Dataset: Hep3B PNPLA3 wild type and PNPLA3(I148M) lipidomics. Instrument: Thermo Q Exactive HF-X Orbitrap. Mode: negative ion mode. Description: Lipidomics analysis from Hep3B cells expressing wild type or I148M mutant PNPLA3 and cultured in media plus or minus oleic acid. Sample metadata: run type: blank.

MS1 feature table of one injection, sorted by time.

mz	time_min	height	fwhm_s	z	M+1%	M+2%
722.5881	18.30	2.2e4	7	-	-	-
233.9358	18.30	1.8e4	10	-	-	-
640.9118	18.33	3.3e4	28	-	-	-
404.9294	18.33	2.3e4	15	-	-	-
553.5222	18.33	1.8e4	13	-	-	-
209.1180	18.33	1.4e4	6	-	-	-
230.9860	18.34	3.0e4	29	-	-	-
816.5659	18.34	2.6e4	10	-	-	-
396.8910	18.34	2.1e4	17	-	-	-
442.8940	18.36	3.1e4	73	-	-	-
201.9403	18.36	3.0e4	60	-	-	-
599.5626	18.36	2.9e4	31	-	-	-
302.8334	18.36	2.3e4	9	-	-	-
824.6280	18.36	1.9e4	6	-	-	-
228.9938	18.37	2.6e4	24	-	-	-
606.9487	18.37	2.6e4	12	-	-	-
298.9574	18.37	2.0e4	12	-	-	-
568.5397	18.37	1.8e4	6	-	-	-
479.4474	18.37	1.7e4	13	-	-	-
260.0360	18.37	1.6e4	5	-	-	-
600.9302	18.37	1.6e4	4	-	-	-
241.1079	18.39	2.7e4	9	-	-	-
390.8706	18.39	2.6e4	9	-	-	-
235.0848	18.39	2.2e4	8	-	-	-
228.9633	18.39	2.2e4	6	-	-	-
407.1689	18.39	1.7e4	4	-	-	-
499.1569	18.40	2.2e4	15	-	-	-
464.9546	18.40	2.1e4	7	-	-	-
326.9745	18.40	2.0e4	7	-	-	-
229.0899	18.40	1.8e4	15	-	-	-
225.1130	18.40	1.7e4	6	-	-	-
619.4801	18.41	3.3e4	32	-	-	-
299.2592	18.41	2.5e4	8	-	-	-
290.8657	18.41	2.4e4	12	-	-	-
233.1544	18.41	2.1e4	7	-	-	-
227.9668	18.41	1.8e4	11	-	-	-
705.7126	18.41	1.7e4	9	-	-	-
577.5570	18.43	3.3e4	7	-	-	-
273.9806	18.43	3.0e4	52	-	-	-
371.9012	18.43	2.7e4	53	-	-	-
581.5520	18.43	2.7e4	54	-	-	-
295.9518	18.43	2.6e4	30	-	-	-
274.0880	18.43	2.5e4	27	-	-	-
640.5959	18.44	3.0e4	5	-	-	-
277.1447	18.44	2.7e4	36	-	-	-
604.8723	18.44	2.5e4	23	-	-	-
563.5410	18.44	2.3e4	24	-	-	-
722.5889	18.44	2.0e4	9	-	-	-
317.9654	18.44	1.9e4	6	-	-	-
229.1444	18.46	2.9e4	20	-	-	-
530.3101	18.46	2.7e4	12	-	-	-
688.9582	18.46	2.5e4	12	2	87	-
608.8940	18.46	2.3e4	25	-	-	-
578.8693	18.46	2.0e4	6	-	-	-
226.9849	18.47	2.9e4	44	-	-	-
333.9381	18.47	2.6e4	20	-	-	-
796.5920	18.47	2.3e4	18	-	-	-
547.4041	18.47	2.1e4	8	-	-	-
539.5312	18.47	2.1e4	27	-	-	-
368.8896	18.47	1.9e4	6	-	-	-
1013.8775	18.49	2.8e4	8	-	-	-
336.9420	18.49	2.5e4	15	-	-	-
440.8891	18.49	2.4e4	35	-	-	-
532.9428	18.49	2.0e4	5	-	-	-
410.9513	18.49	1.6e4	15	-	-	-
677.6815	18.50	2.5e4	23	-	-	-
260.0359	18.50	2.0e4	5	-	-	-
800.6133	18.52	2.1e4	4	-	-	-
472.9170	18.52	2.0e4	21	-	-	-
760.5861	18.53	2.7e4	10	-	-	-
619.6044	18.53	2.3e4	7	-	-	-
239.1289	18.53	1.9e4	13	-	-	-
230.9861	18.55	2.5e4	10	-	-	-
290.8657	18.55	2.1e4	17	-	-	-
542.4863	18.55	2.1e4	7	-	-	-
247.8194	18.55	1.8e4	7	-	-	-
242.9213	18.56	1.7e4	11	-	-	-
309.1719	18.56	1.6e4	8	-	-	-
394.8919	18.58	2.1e4	10	-	-	-
556.8809	18.59	3.7e4	36	-	-	-
605.5878	18.59	3.0e4	21	-	-	-
689.4634	18.59	2.3e4	18	-	-	-
369.3376	18.59	2.2e4	13	-	-	-
299.9796	18.61	2.7e4	6	-	-	-
609.5834	18.61	2.2e4	9	-	-	-
1125.8487	18.61	2.2e4	10	-	-	-
674.9356	18.61	2.2e4	13	-	-	-
227.9668	18.61	2.1e4	12	-	-	-
227.1286	18.61	1.4e4	12	-	-	-
608.8936	18.62	3.3e4	8	-	-	-
233.1544	18.62	2.6e4	26	-	-	-
692.8569	18.62	2.6e4	17	-	-	-
703.5918	18.62	2.2e4	6	-	-	-
650.6546	18.62	2.2e4	4	-	-	-
299.2591	18.64	2.3e4	5	-	-	-
728.6031	18.64	2.1e4	12	-	-	-
816.5643	18.65	2.7e4	15	-	-	-
691.5553	18.65	2.7e4	12	-	-	-
497.4396	18.65	2.4e4	12	-	-	-
648.5140	18.65	2.3e4	7	-	-	-
504.8667	18.65	2.1e4	6	-	-	-
553.5224	18.67	2.4e4	5	-	-	-
640.5958	18.67	2.4e4	12	-	-	-
841.6280	18.68	3.3e4	93	-	-	-
650.8685	18.68	3.0e4	27	-	-	-
715.4991	18.68	2.6e4	8	-	-	-
862.5938	18.68	2.6e4	15	-	-	-
530.3101	18.70	3.0e4	14	-	-	-
231.9248	18.70	2.2e4	24	-	-	-
285.2072	18.71	2.6e4	14	-	-	-
272.0197	18.71	1.9e4	9	-	-	-
265.1480	18.73	3.7e4	60	-	-	-
816.6072	18.73	3.4e4	78	-	-	-
271.2281	18.73	2.4e4	37	-	-	-
484.4460	18.73	2.3e4	7	-	-	-
553.5020	18.74	3.3e4	39	-	-	-
615.5037	18.74	3.0e4	21	-	-	-
317.9514	18.74	2.3e4	13	-	-	-
215.0044	18.76	2.7e4	6	-	-	-
410.9514	18.76	1.9e4	6	-	-	-
619.5281	18.76	1.8e4	5	-	-	-
672.8600	18.77	2.4e4	21	-	-	-
243.9467	18.77	2.3e4	25	-	-	-
215.0921	18.77	2.2e4	6	-	-	-
242.4977	18.77	2.1e4	8	-	-	-
1007.8978	18.79	3.2e4	50	-	-	-
540.9058	18.79	3.2e4	20	-	-	-
753.5775	18.79	3.1e4	13	-	-	-
299.9798	18.79	3.1e4	13	-	-	-
239.1288	18.79	2.5e4	4	-	-	-
732.6248	18.79	2.4e4	10	-	-	-
606.9484	18.79	2.3e4	7	-	-	-
640.9118	18.79	2.0e4	9	-	-	-
566.9036	18.80	2.1e4	14	-	-	-
396.8913	18.80	2.1e4	6	-	-	-
359.0710	18.82	3.3e4	68	-	-	-
605.5886	18.82	2.8e4	15	-	-	-
633.6202	18.82	2.0e4	12	-	-	-
204.9702	18.83	2.9e4	48	-	-	-
722.5890	18.83	2.4e4	20	-	-	-
1311.1232	18.83	2.0e4	14	-	-	-
328.9803	18.83	1.9e4	5	-	-	-
796.5905	18.85	2.8e4	9	-	-	-
609.5833	18.85	2.5e4	8	-	-	-
497.4584	18.85	2.2e4	8	-	-	-
274.0881	18.85	2.1e4	20	-	-	-
600.9296	18.85	2.0e4	6	-	-	-
248.8887	18.86	3.4e4	90	-	-	-
651.6304	18.86	3.2e4	68	-	-	-
260.0358	18.86	2.7e4	21	-	-	-
340.2032	18.86	2.5e4	7	-	-	-
241.1080	18.86	2.1e4	7	-	-	-
398.3720	18.86	2.0e4	26	-	-	-
371.9011	18.87	2.9e4	32	-	-	-
230.9860	18.87	2.8e4	36	-	-	-
317.0058	18.87	2.8e4	9	-	-	-
695.6556	18.87	2.7e4	6	-	-	-
619.4792	18.87	2.3e4	10	-	-	-
401.9251	18.87	1.9e4	6	-	-	-
294.1795	18.89	3.6e4	68	-	-	-
659.4549	18.89	2.6e4	7	-	-	-
664.6707	18.89	2.2e4	5	-	-	-
210.9689	18.89	1.7e4	7	-	-	-
604.8719	18.90	2.8e4	16	-	-	-
317.9653	18.90	2.6e4	16	-	-	-
728.6027	18.92	2.2e4	10	-	-	-
295.9515	18.92	1.9e4	4	-	-	-
216.9807	18.93	2.8e4	17	-	-	-
228.9938	18.93	2.2e4	7	-	-	-
212.9645	18.95	3.8e4	12	-	-	-
647.5113	18.95	3.2e4	36	-	-	-
472.9172	18.95	2.8e4	22	-	-	-
714.5412	18.95	2.4e4	10	-	-	-
591.5728	18.95	2.3e4	14	-	-	-
333.9380	18.95	1.8e4	5	-	-	-
577.5570	18.96	3.5e4	43	-	-	-
1035.8340	18.96	2.9e4	5	-	-	-
242.4976	18.96	2.8e4	12	-	-	-
204.0410	18.96	2.7e4	42	-	-	-
302.8281	18.96	2.5e4	18	-	-	-
233.9897	18.96	2.2e4	27	-	-	-
299.2594	18.96	2.0e4	12	-	-	-
257.1395	18.96	1.7e4	6	-	-	-
773.6421	18.98	2.5e4	14	-	-	-
689.4625	18.99	2.9e4	6	-	-	-
285.2072	18.99	2.4e4	11	-	-	-
608.8935	18.99	2.1e4	9	-	-	-
967.8459	19.01	3.8e4	4	-	-	-
384.9211	19.01	2.8e4	57	-	-	-
469.4262	19.01	2.1e4	4	-	-	-
678.6861	19.02	2.8e4	7	-	-	-
298.9574	19.02	2.5e4	17	-	-	-
330.0363	19.02	2.3e4	13	-	-	-
567.5621	19.02	1.8e4	4	-	-	-
674.9359	19.04	2.4e4	7	-	-	-
627.5937	19.05	3.3e4	30	-	-	-
387.1027	19.05	1.6e4	4	-	-	-
313.2384	19.07	2.7e4	12	-	-	-
796.5915	19.07	2.7e4	12	-	-	-
846.6019	19.07	2.7e4	6	-	-	-
816.5646	19.07	2.5e4	8	-	-	-
326.9735	19.07	2.4e4	21	-	-	-
210.9688	19.07	1.7e4	12	-	-	-
221.1544	19.08	3.2e4	69	-	-	-
396.8910	19.08	2.9e4	14	-	-	-
412.3879	19.08	2.6e4	7	-	-	-
215.1285	19.08	2.5e4	34	-	-	-
235.0847	19.08	2.3e4	15	-	-	-
404.9303	19.10	2.2e4	9	-	-	-
578.8690	19.11	3.3e4	72	-	-	-
596.5715	19.11	2.3e4	13	-	-	-
553.5021	19.13	2.7e4	25	-	-	-
369.9651	19.13	2.6e4	20	-	-	-
233.9897	19.13	2.4e4	11	-	-	-
228.9940	19.13	1.8e4	9	-	-	-
540.9060	19.14	2.3e4	21	-	-	-
862.5962	19.14	2.3e4	9	-	-	-
271.1916	19.14	2.1e4	5	-	-	-
228.9633	19.14	1.7e4	15	-	-	-
285.9086	19.16	3.3e4	62	-	-	-
299.2592	19.16	2.4e4	12	-	-	-
659.4542	19.16	2.2e4	8	-	-	-
640.9118	19.17	3.3e4	17	-	-	-
210.9161	19.19	2.9e4	13	-	-	-
498.9171	19.19	2.4e4	27	2	90	-
625.5778	19.19	2.3e4	4	-	-	-
647.5107	19.20	2.6e4	12	-	-	-
723.6868	19.20	2.0e4	12	-	-	-
591.5723	19.22	3.2e4	17	-	-	-
231.9248	19.22	2.6e4	6	-	-	-
390.8703	19.22	2.4e4	10	-	-	-
317.9520	19.22	1.9e4	9	-	-	-
302.8301	19.23	2.8e4	35	-	-	-
678.6850	19.23	2.6e4	10	-	-	-
336.9419	19.23	2.5e4	40	-	-	-
294.9822	19.23	2.4e4	21	-	-	-
340.2033	19.23	1.9e4	18	-	-	-
317.9654	19.24	2.7e4	9	-	-	-
239.1288	19.26	3.1e4	48	-	-	-
679.6615	19.26	3.1e4	30	-	-	-
250.1090	19.26	2.3e4	9	-	-	-
260.9927	19.26	2.2e4	9	-	-	-
633.6194	19.26	1.8e4	11	-	-	-
290.8658	19.27	3.1e4	33	-	-	-
621.4764	19.27	3.1e4	10	-	-	-
277.1446	19.27	2.5e4	17	-	-	-
816.6074	19.29	3.5e4	30	-	-	-
688.9580	19.29	3.5e4	8	-	-	-
257.1761	19.29	1.9e4	17	-	-	-
474.2858	19.30	2.0e4	8	-	-	-
557.5027	19.30	1.9e4	13	-	-	-
295.9517	19.32	2.8e4	101	-	-	-
718.5745	19.33	3.3e4	26	-	-	-
465.4307	19.33	2.0e4	10	-	-	-
1007.8983	19.35	3.2e4	16	-	-	-
333.9382	19.35	3.1e4	35	-	-	-
297.1619	19.35	2.7e4	15	-	-	-
681.6143	19.35	2.2e4	4	-	-	-
493.4629	19.36	1.9e4	17	-	-	-
724.8734	19.38	3.0e4	13	-	-	-
243.1235	19.38	2.4e4	10	-	-	-
233.9358	19.38	2.3e4	13	-	-	-
488.8930	19.38	2.2e4	6	-	-	-
231.9247	19.39	2.4e4	4	-	-	-
571.4760	19.39	2.4e4	4	-	-	-
608.8940	19.39	2.1e4	12	-	-	-
691.5553	19.41	3.0e4	24	-	-	-
401.0829	19.41	2.0e4	8	-	-	-
273.9807	19.42	3.6e4	33	-	-	-
226.9848	19.42	3.1e4	58	-	-	-
285.9087	19.42	2.9e4	44	-	-	-
688.9575	19.42	2.8e4	13	-	-	-
627.5940	19.42	2.3e4	5	-	-	-
542.4859	19.42	2.3e4	7	-	-	-
624.6018	19.42	1.9e4	5	-	-	-
285.2074	19.44	2.9e4	16	-	-	-
315.2540	19.45	3.5e4	36	-	-	-
216.9807	19.45	2.9e4	37	-	-	-
577.5564	19.45	2.6e4	10	-	-	-
215.0923	19.47	1.8e4	5	-	-	-
679.6622	19.48	2.9e4	8	-	-	-
230.9859	19.48	2.8e4	9	-	-	-
692.8561	19.48	2.6e4	31	-	-	-
575.4345	19.48	2.2e4	8	-	-	-
692.7010	19.48	2.0e4	6	-	-	-
330.0362	19.50	2.9e4	12	-	-	-
658.4780	19.50	2.8e4	32	-	-	-
650.8680	19.50	2.8e4	16	-	-	-
653.6088	19.50	2.6e4	10	-	-	-
233.9898	19.50	2.6e4	16	-	-	-
243.9468	19.50	2.4e4	20	-	-	-
714.5399	19.50	1.8e4	11	-	-	-
367.9608	19.51	3.1e4	6	-	-	-
640.9117	19.51	2.9e4	26	-	-	-
398.3722	19.51	2.8e4	26	-	-	-
652.6330	19.51	2.4e4	4	-	-	-
975.9082	19.53	3.7e4	5	-	-	-
655.6250	19.53	3.2e4	44	-	-	-
728.6033	19.53	3.0e4	12	-	-	-
212.9645	19.53	2.9e4	46	-	-	-
672.8598	19.53	2.7e4	9	-	-	-
298.9570	19.53	2.4e4	12	-	-	-
841.6276	19.54	3.7e4	79	-	-	-
1013.8757	19.54	3.2e4	12	-	-	-
553.5021	19.54	3.0e4	13	-	-	-
215.0046	19.54	2.9e4	31	-	-	-
299.9797	19.56	3.1e4	13	-	-	-
228.9632	19.56	2.8e4	17	-	-	-
464.9549	19.56	2.2e4	16	-	-	-
624.6024	19.56	2.1e4	13	-	-	-
525.4515	19.56	1.8e4	5	-	-	-
248.8860	19.57	3.8e4	19	-	-	-
857.5728	19.57	3.3e4	17	-	-	-
317.9654	19.57	2.1e4	8	-	-	-
242.4979	19.58	2.3e4	10	-	-	-
541.4634	19.58	2.3e4	9	-	-	-
488.8925	19.58	2.2e4	5	-	-	-
691.5553	19.60	2.8e4	12	-	-	-
685.5886	19.60	2.7e4	6	-	-	-
212.9988	19.60	2.6e4	38	-	-	-
274.0880	19.60	2.6e4	9	-	-	-
326.9738	19.60	2.5e4	28	-	-	-
229.1442	19.60	2.4e4	5	-	-	-
247.8196	19.60	1.8e4	13	-	-	-
499.4186	19.61	2.4e4	18	-	-	-
646.8567	19.61	2.2e4	13	-	-	-
401.9255	19.61	1.9e4	6	-	-	-
407.1689	19.63	2.9e4	22	-	-	-
659.4539	19.64	2.7e4	12	-	-	-
650.8685	19.64	2.5e4	7	-	-	-
608.8947	19.64	2.5e4	7	-	-	-
410.9516	19.66	3.6e4	10	-	-	-
221.1544	19.66	3.2e4	42	-	-	-
277.1446	19.66	2.8e4	26	-	-	-
796.5914	19.66	2.4e4	11	-	-	-
529.4718	19.66	2.3e4	7	-	-	-
472.9173	19.66	2.3e4	11	-	-	-
465.4313	19.66	2.2e4	13	-	-	-
513.4330	19.66	2.1e4	8	-	-	-
439.8880	19.66	2.0e4	7	-	-	-
674.9350	19.67	3.3e4	11	-	-	-
330.0363	19.67	3.0e4	8	-	-	-
816.5649	19.67	3.0e4	13	-	-	-
563.4648	19.67	2.4e4	14	-	-	-
260.0358	19.67	2.2e4	12	-	-	-
686.5096	19.69	3.3e4	16	-	-	-
553.5021	19.69	3.0e4	18	-	-	-
272.0195	19.69	2.7e4	9	-	-	-
692.8576	19.71	3.3e4	6	-	-	-
233.1544	19.71	3.0e4	16	-	-	-
486.4232	19.71	2.5e4	13	-	-	-
498.9174	19.72	3.6e4	18	-	-	-
1045.8605	19.72	2.9e4	9	-	-	-
728.6030	19.74	3.4e4	21	-	-	-
606.9482	19.74	3.0e4	36	-	-	-
773.6418	19.75	3.7e4	54	-	-	-
230.9860	19.75	3.3e4	34	-	-	-
229.0898	19.75	2.9e4	12	-	-	-
566.9032	19.75	2.8e4	13	-	-	-
649.6170	19.75	1.9e4	5	-	-	-
294.9824	19.78	2.8e4	6	-	-	-
514.4545	19.78	2.7e4	16	-	-	-
248.9782	19.78	2.5e4	11	-	-	-
722.5871	19.79	3.3e4	11	-	-	-
530.3100	19.81	3.2e4	40	-	-	-
595.5942	19.81	2.5e4	13	-	-	-
274.0881	19.81	2.2e4	6	-	-	-
299.9798	19.82	3.1e4	22	-	-	-
724.8731	19.84	3.2e4	21	-	-	-
605.5882	19.84	2.6e4	52	-	-	-
302.8307	19.85	2.8e4	24	-	-	-
529.4723	19.85	2.6e4	7	-	-	-
1018.8405	19.87	3.6e4	60	-	-	-
465.4315	19.89	3.4e4	5	-	-	-
243.1240	19.89	2.5e4	9	-	-	-
371.9012	19.90	3.5e4	46	-	-	-
823.6236	19.90	3.1e4	22	-	-	-
313.2385	19.90	3.0e4	70	-	-	-
718.5744	19.90	3.0e4	15	-	-	-
359.0709	19.90	2.7e4	19	-	-	-
498.9181	19.90	2.0e4	7	-	-	-
683.6558	19.91	3.3e4	36	-	-	-
658.4779	19.91	3.2e4	14	-	-	-
675.5420	19.91	3.1e4	20	-	-	-
1019.8376	19.91	3.1e4	4	-	-	-
732.6250	19.91	3.0e4	7	-	-	-
242.4976	19.93	2.1e4	10	-	-	-
638.5917	19.93	1.8e4	9	-	-	-
1045.8588	19.94	3.3e4	11	-	-	-
1030.8752	19.94	3.3e4	5	-	-	-
685.5881	19.96	3.4e4	18	-	-	-
1013.8776	19.96	3.4e4	6	-	-	-
541.4636	19.96	2.9e4	7	-	-	-
770.9612	19.96	2.9e4	9	-	-	-
707.6920	19.96	2.8e4	37	-	-	-
228.9938	19.96	2.2e4	24	-	-	-
215.0046	19.96	2.2e4	21	-	-	-
340.2032	19.96	2.1e4	8	-	-	-
621.4752	19.97	3.1e4	10	-	-	-
280.8986	19.97	2.6e4	10	-	-	-
